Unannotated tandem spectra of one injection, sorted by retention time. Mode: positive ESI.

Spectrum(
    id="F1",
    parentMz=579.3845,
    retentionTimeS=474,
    peak_list=[(87.042, 7.0), (159.139, 8.0), (183.102, 8.0), (219.121, 8.6), (311.294, 100.0), (312.295, 20.5), (313.296, 8.0), (347.267, 9.2), (391.200, 8.9), (392.187, 7.6), (559.372, 7.3), (567.830, 7.3), (567.886, 11.6), (568.392, 20.5), (568.888, 15.0), (570.370, 10.4), (570.868, 17.1), (571.389, 8.6), (576.405, 43.1), (576.902, 73.1), (577.401, 37.3), (579.382, 47.4)]
)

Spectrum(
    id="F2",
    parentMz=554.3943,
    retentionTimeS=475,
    peak_list=[(99.044, 5.4), (155.067, 5.0), (199.094, 7.6), (311.293, 100.0), (312.296, 32.1), (313.298, 8.8), (314.251, 4.8), (337.710, 6.6), (338.974, 5.0), (370.691, 6.4), (459.209, 5.8), (471.361, 12.6), (472.368, 5.8), (545.876, 29.7), (546.379, 50.9), (546.880, 13.4), (547.864, 5.2), (547.915, 5.0), (548.351, 21.0), (548.853, 7.2), (552.438, 7.2), (554.389, 90.2)]
)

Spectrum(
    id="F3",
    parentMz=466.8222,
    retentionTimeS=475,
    peak_list=[(173.150, 28.2), (185.132, 17.6), (214.154, 24.5), (215.161, 7.0), (231.196, 8.7), (243.176, 10.6), (244.173, 7.8), (272.195, 16.9), (272.698, 7.0), (301.217, 11.3), (302.217, 8.3), (359.762, 7.5), (369.259, 7.3), (384.319, 8.0), (455.328, 34.1), (455.829, 35.5), (456.329, 15.5), (456.826, 6.8), (463.838, 23.1), (464.342, 22.3), (464.844, 8.0), (466.821, 100.0)]
)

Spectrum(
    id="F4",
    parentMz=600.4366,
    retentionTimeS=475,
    peak_list=[(95.048, 10.1), (101.058, 22.6), (133.085, 15.6), (233.184, 8.6), (251.049, 8.9), (311.292, 100.0), (312.298, 31.1), (313.302, 10.5), (320.733, 8.9), (373.205, 8.6), (416.322, 8.2), (490.305, 10.1), (552.930, 9.7), (586.375, 8.9), (590.932, 10.9), (591.433, 23.0), (591.918, 30.0), (592.467, 8.9), (592.926, 18.7), (594.393, 14.4), (594.942, 9.3), (600.431, 70.4)]
)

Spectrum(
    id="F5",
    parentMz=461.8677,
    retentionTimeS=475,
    peak_list=[(115.075, 9.3), (115.112, 26.3), (117.090, 13.2), (173.153, 34.4), (174.155, 16.5), (185.133, 9.5), (214.156, 19.5), (231.191, 19.1), (243.175, 32.9), (269.719, 14.2), (272.193, 14.0), (298.733, 10.7), (301.218, 9.7), (347.275, 11.3), (362.330, 9.3), (365.294, 11.5), (452.848, 59.9), (453.349, 31.1), (453.847, 12.1), (455.328, 100.0), (455.830, 41.6), (456.824, 9.5)]
)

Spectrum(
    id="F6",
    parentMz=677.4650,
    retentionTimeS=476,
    peak_list=[(141.119, 5.1), (188.099, 4.6), (219.168, 4.2), (280.174, 5.1), (300.707, 4.4), (323.161, 4.8), (337.102, 13.2), (338.114, 4.2), (365.133, 17.0), (366.141, 5.1), (394.894, 5.7), (481.182, 4.2), (510.387, 4.8), (534.305, 5.7), (595.286, 4.4), (598.478, 5.3), (603.405, 4.6), (618.284, 4.6), (639.453, 7.0), (674.961, 4.6), (677.459, 100.0)]
)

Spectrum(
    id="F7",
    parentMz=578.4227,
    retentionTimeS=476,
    peak_list=[(109.101, 5.4), (133.085, 10.0), (146.091, 4.4), (221.147, 4.4), (274.180, 4.8), (298.168, 4.4), (311.293, 100.0), (312.295, 22.8), (322.134, 4.6), (376.783, 5.2), (485.290, 5.6), (499.326, 4.4), (568.395, 4.8), (569.904, 16.0), (569.969, 4.2), (570.403, 17.2), (571.360, 5.0), (571.408, 4.6), (572.516, 4.2), (572.876, 5.2), (576.401, 11.0), (578.418, 99.2)]
)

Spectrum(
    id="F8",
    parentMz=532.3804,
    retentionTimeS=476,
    peak_list=[(133.084, 10.1), (177.112, 13.9), (206.140, 5.1), (233.189, 6.0), (293.208, 5.4), (311.293, 100.0), (312.301, 16.3), (313.307, 5.4), (371.809, 6.0), (448.814, 5.4), (470.836, 5.6), (475.360, 5.1), (523.866, 36.2), (524.365, 36.9), (526.341, 38.3), (526.842, 14.5), (529.275, 6.7), (529.342, 11.9), (530.283, 8.5), (530.346, 10.3), (530.839, 5.8), (532.377, 48.1)]
)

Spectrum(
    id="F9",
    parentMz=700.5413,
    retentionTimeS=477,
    peak_list=[(105.032, 28.4), (190.989, 28.4), (208.103, 28.4), (260.187, 28.4), (264.234, 27.2), (265.182, 28.4), (272.697, 28.4), (283.265, 46.9), (368.268, 32.1), (368.733, 30.9), (429.343, 28.4), (441.289, 35.8), (449.155, 25.9), (459.269, 29.6), (460.505, 45.7), (541.785, 25.9), (617.276, 27.2), (617.333, 34.6), (682.506, 33.3), (683.530, 100.0), (684.532, 67.9), (698.497, 34.6)]
)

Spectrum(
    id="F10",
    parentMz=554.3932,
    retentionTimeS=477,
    peak_list=[(102.063, 6.9), (133.084, 7.8), (237.153, 6.6), (257.248, 7.2), (259.079, 7.5), (311.291, 100.0), (312.292, 22.2), (339.710, 8.1), (471.359, 9.0), (472.353, 9.9), (535.482, 6.6), (536.425, 7.5), (545.984, 6.6), (546.379, 9.3), (547.895, 12.6), (548.391, 40.2), (549.401, 6.6), (550.365, 7.2), (550.907, 7.5), (552.369, 6.9), (552.452, 11.1), (554.387, 16.2)]
)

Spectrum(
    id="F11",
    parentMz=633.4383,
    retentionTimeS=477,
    peak_list=[(101.061, 6.4), (116.075, 6.1), (117.086, 5.6), (141.116, 5.9), (147.109, 6.4), (161.097, 7.0), (166.089, 7.0), (215.186, 7.2), (233.173, 12.8), (245.891, 5.3), (297.280, 5.6), (319.790, 6.1), (371.223, 7.2), (403.342, 5.6), (445.832, 6.1), (491.287, 5.6), (548.958, 6.1), (555.469, 7.2), (614.552, 6.1), (630.635, 5.9), (631.476, 16.1), (633.433, 100.0)]
)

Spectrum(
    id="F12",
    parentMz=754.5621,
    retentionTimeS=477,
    peak_list=[(115.110, 7.4), (117.089, 6.0), (173.151, 18.8), (174.154, 3.5), (175.131, 2.8), (231.197, 5.3), (233.172, 4.1), (241.196, 2.4), (243.179, 2.3), (250.196, 2.3), (283.265, 2.7), (289.236, 2.6), (371.240, 2.6), (387.275, 2.3), (743.054, 4.1), (743.559, 4.0), (744.051, 3.2), (751.570, 80.7), (752.077, 100.0), (752.469, 3.0), (752.575, 43.7), (754.553, 67.3)]
)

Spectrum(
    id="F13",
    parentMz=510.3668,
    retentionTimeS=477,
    peak_list=[(107.093, 6.3), (263.146, 6.3), (272.205, 7.1), (281.163, 6.5), (311.293, 71.5), (312.292, 13.9), (380.946, 6.8), (381.288, 6.3), (427.339, 100.0), (428.342, 40.8), (429.347, 9.2), (451.792, 6.5), (501.847, 34.3), (502.350, 14.4), (502.857, 13.4), (503.359, 6.8), (504.318, 17.5), (504.825, 13.9), (507.294, 25.1), (508.311, 15.2), (508.736, 6.3), (510.366, 34.3)]
)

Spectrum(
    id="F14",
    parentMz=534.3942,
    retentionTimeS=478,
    peak_list=[(117.087, 5.5), (133.086, 8.7), (157.125, 4.8), (206.135, 5.1), (215.159, 7.8), (233.172, 5.5), (264.182, 9.3), (273.202, 5.2), (311.293, 100.0), (312.297, 22.3), (313.305, 5.1), (320.254, 4.3), (453.831, 4.2), (525.879, 26.6), (526.377, 17.2), (526.883, 8.0), (528.354, 11.0), (528.861, 6.2), (529.358, 5.9), (531.410, 10.9), (531.901, 11.1), (534.391, 57.6)]
)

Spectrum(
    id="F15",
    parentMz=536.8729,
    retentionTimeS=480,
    peak_list=[(133.084, 12.7), (157.123, 7.6), (206.141, 10.4), (210.108, 6.9), (215.166, 22.8), (233.182, 7.6), (258.116, 6.9), (264.182, 10.2), (311.293, 100.0), (312.295, 34.8), (447.824, 6.9), (525.877, 29.2), (526.381, 25.4), (526.875, 12.2), (527.387, 9.6), (528.354, 26.4), (528.847, 20.8), (529.354, 9.4), (531.893, 10.9), (534.388, 60.4), (534.888, 46.2), (536.867, 39.8)]
)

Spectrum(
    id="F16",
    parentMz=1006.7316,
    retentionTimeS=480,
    peak_list=[(133.082, 2.9), (227.195, 2.6), (309.279, 2.2), (311.100, 2.3), (311.293, 95.9), (312.295, 30.0), (313.300, 4.9), (405.353, 3.8), (422.376, 2.4), (427.337, 9.0), (428.346, 3.2), (502.343, 5.9), (507.300, 2.8), (508.311, 2.1), (529.274, 5.8), (530.276, 2.6), (727.373, 2.6), (919.601, 2.6), (989.694, 4.5), (990.683, 2.5), (1004.581, 2.6), (1006.726, 100.0)]
)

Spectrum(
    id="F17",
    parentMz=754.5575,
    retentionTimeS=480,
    peak_list=[(115.111, 9.3), (117.090, 6.1), (173.152, 16.0), (175.132, 4.8), (231.192, 6.6), (233.175, 3.7), (234.178, 2.3), (269.716, 4.0), (356.787, 2.4), (365.131, 2.6), (371.239, 2.1), (429.279, 2.2), (743.059, 5.8), (743.551, 6.2), (744.050, 2.9), (746.015, 2.7), (751.572, 100.0), (752.074, 90.3), (752.576, 65.2), (754.554, 62.7)]
)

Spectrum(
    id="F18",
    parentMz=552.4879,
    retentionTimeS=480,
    peak_list=[(131.071, 2.5), (133.082, 8.9), (157.118, 2.6), (177.110, 5.6), (211.168, 2.5), (227.115, 2.5), (283.176, 5.9), (284.176, 2.6), (284.269, 2.6), (311.291, 3.9), (313.310, 5.6), (331.312, 3.4), (347.200, 2.6), (357.349, 2.4), (427.334, 6.5), (471.361, 7.8), (472.374, 3.1), (507.423, 22.0), (508.424, 6.7), (509.429, 5.7), (550.414, 2.9), (552.483, 100.0)]
)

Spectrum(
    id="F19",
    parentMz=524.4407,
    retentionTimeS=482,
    peak_list=[(113.128, 2.3), (117.091, 6.4), (133.085, 12.3), (169.199, 2.2), (177.111, 15.7), (195.119, 2.5), (221.137, 3.8), (239.146, 2.4), (283.174, 23.6), (313.308, 7.2), (314.313, 5.7), (357.336, 6.6), (358.338, 2.6), (419.370, 3.3), (463.396, 2.1), (507.423, 100.0), (508.425, 24.0), (509.430, 5.1), (510.429, 2.7)]
)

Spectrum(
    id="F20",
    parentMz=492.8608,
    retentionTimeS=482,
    peak_list=[(115.110, 49.2), (173.152, 39.9), (174.154, 12.5), (214.155, 14.8), (231.194, 19.9), (243.175, 14.5), (272.192, 17.7), (299.242, 18.7), (301.719, 13.8), (311.292, 100.0), (312.297, 15.1), (327.758, 13.8), (347.287, 11.9), (424.324, 11.6), (481.865, 66.9), (482.368, 39.9), (482.871, 15.1), (484.341, 92.3), (484.844, 40.8), (485.339, 20.3), (490.378, 34.4), (490.878, 20.6)]
)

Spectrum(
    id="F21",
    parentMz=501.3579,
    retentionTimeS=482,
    peak_list=[(116.120, 4.9), (120.991, 6.0), (173.158, 5.7), (177.090, 8.3), (195.121, 10.6), (201.144, 6.5), (214.155, 7.3), (253.224, 5.2), (297.194, 5.2), (311.295, 7.5), (318.022, 5.7), (335.243, 5.2), (344.136, 6.0), (348.884, 5.2), (370.059, 7.8), (405.356, 42.7), (406.357, 15.8), (417.189, 5.7), (465.358, 5.2), (485.368, 6.2), (498.433, 5.2), (501.354, 100.0)]
)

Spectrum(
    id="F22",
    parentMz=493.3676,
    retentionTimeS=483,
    peak_list=[(115.111, 25.1), (117.090, 20.9), (173.153, 46.3), (214.154, 28.8), (231.194, 26.4), (233.173, 11.8), (243.174, 34.3), (269.716, 16.4), (270.218, 11.7), (272.195, 16.1), (289.239, 12.5), (405.320, 11.1), (481.869, 48.1), (482.374, 36.8), (482.873, 31.8), (483.370, 12.4), (484.347, 100.0), (484.849, 70.7), (485.345, 15.3), (490.383, 18.3), (490.882, 21.9), (493.361, 54.2)]
)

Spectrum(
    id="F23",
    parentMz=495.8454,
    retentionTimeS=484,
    peak_list=[(115.110, 11.5), (173.152, 28.5), (174.154, 5.9), (185.134, 8.5), (214.153, 18.2), (231.194, 13.1), (243.174, 22.9), (244.179, 5.4), (272.196, 18.2), (272.698, 11.3), (301.216, 14.6), (301.720, 8.0), (330.240, 5.2), (369.265, 5.7), (429.283, 6.0), (484.349, 64.0), (484.849, 67.7), (485.349, 23.2), (492.861, 100.0), (493.362, 77.0), (493.864, 23.4), (495.840, 77.4)]
)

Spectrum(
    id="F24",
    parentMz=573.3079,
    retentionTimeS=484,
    peak_list=[(131.102, 6.3), (133.081, 6.7), (142.939, 9.0), (173.110, 7.0), (193.122, 6.3), (248.015, 6.7), (266.108, 7.0), (280.047, 6.3), (283.170, 6.3), (311.289, 7.0), (405.292, 9.7), (417.735, 6.7), (453.353, 5.3), (480.397, 6.3), (493.400, 6.0), (494.437, 15.3), (495.448, 6.3), (528.388, 7.3), (528.895, 9.3), (571.299, 6.3), (571.426, 7.3), (573.302, 100.0)]
)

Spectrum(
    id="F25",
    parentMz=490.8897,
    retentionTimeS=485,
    peak_list=[(115.110, 19.8), (117.090, 11.5), (173.152, 55.0), (175.132, 9.0), (214.155, 14.7), (231.194, 16.5), (233.173, 7.8), (243.175, 16.9), (269.717, 15.7), (270.219, 8.6), (272.196, 18.1), (289.235, 11.2), (298.739, 11.5), (301.217, 9.2), (327.762, 8.7), (481.870, 100.0), (482.372, 52.0), (482.872, 16.4), (484.348, 68.2), (484.850, 35.7), (485.351, 13.9), (490.884, 22.0)]
)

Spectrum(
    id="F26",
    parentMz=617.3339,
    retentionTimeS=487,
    peak_list=[(101.059, 6.0), (117.091, 4.5), (124.988, 4.9), (131.007, 4.5), (142.941, 4.7), (156.943, 4.3), (239.088, 12.0), (245.137, 4.5), (287.135, 7.9), (309.150, 4.3), (350.264, 4.7), (359.198, 4.5), (405.292, 5.8), (417.751, 5.6), (453.358, 4.9), (497.380, 9.9), (498.380, 4.9), (514.373, 7.5), (538.461, 10.9), (539.473, 4.5), (614.427, 6.0), (617.329, 100.0)]
)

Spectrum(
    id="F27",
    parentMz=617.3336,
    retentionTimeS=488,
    peak_list=[(107.969, 2.9), (109.102, 2.9), (115.106, 3.4), (142.935, 3.2), (182.083, 3.0), (199.167, 3.0), (221.140, 4.0), (237.073, 4.1), (239.084, 6.6), (273.259, 2.7), (291.219, 3.1), (337.113, 3.1), (497.379, 5.6), (498.387, 4.0), (537.365, 3.4), (537.445, 7.1), (538.464, 11.4), (539.468, 6.6), (540.469, 3.2), (572.423, 3.1), (614.494, 3.4), (617.330, 100.0)]
)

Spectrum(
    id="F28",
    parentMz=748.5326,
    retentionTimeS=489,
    peak_list=[(115.111, 40.3), (117.089, 29.4), (173.153, 100.0), (185.135, 20.0), (214.156, 19.4), (231.195, 48.0), (232.194, 15.6), (233.173, 43.3), (243.178, 14.6), (269.718, 36.2), (270.227, 11.3), (289.235, 45.1), (298.738, 22.7), (299.239, 14.6), (301.214, 17.2), (327.761, 34.2), (347.276, 23.1), (405.317, 16.2), (629.455, 13.2), (743.054, 22.5), (743.563, 26.3), (748.527, 28.9)]
)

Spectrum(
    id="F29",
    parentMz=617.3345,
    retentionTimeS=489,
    peak_list=[(142.936, 11.0), (149.018, 6.5), (150.095, 6.5), (187.151, 7.0), (239.081, 8.2), (311.297, 6.8), (403.725, 7.0), (493.337, 7.0), (494.345, 7.0), (497.382, 10.4), (498.407, 9.0), (513.376, 8.7), (534.442, 6.8), (537.436, 11.8), (538.459, 22.3), (555.349, 7.0), (555.466, 7.0), (564.910, 7.3), (572.422, 7.6), (572.919, 6.5), (576.341, 7.6), (617.328, 100.0)]
)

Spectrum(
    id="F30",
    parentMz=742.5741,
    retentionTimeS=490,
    peak_list=[(115.111, 46.3), (116.113, 11.5), (117.090, 17.0), (173.152, 100.0), (175.133, 26.1), (231.194, 49.7), (233.173, 18.1), (243.174, 12.9), (261.206, 12.9), (269.717, 35.3), (289.235, 31.3), (298.741, 19.3), (311.294, 60.3), (327.760, 25.3), (328.261, 14.7), (356.783, 30.2), (385.802, 17.8), (414.820, 13.5), (443.839, 12.9), (603.412, 14.4), (647.469, 28.4), (742.569, 48.8)]
)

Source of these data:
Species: Homo sapiens
Mass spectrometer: maXis
Study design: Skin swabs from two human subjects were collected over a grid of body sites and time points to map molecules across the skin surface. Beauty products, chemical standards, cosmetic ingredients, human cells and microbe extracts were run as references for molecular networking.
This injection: material: skin swab
Study: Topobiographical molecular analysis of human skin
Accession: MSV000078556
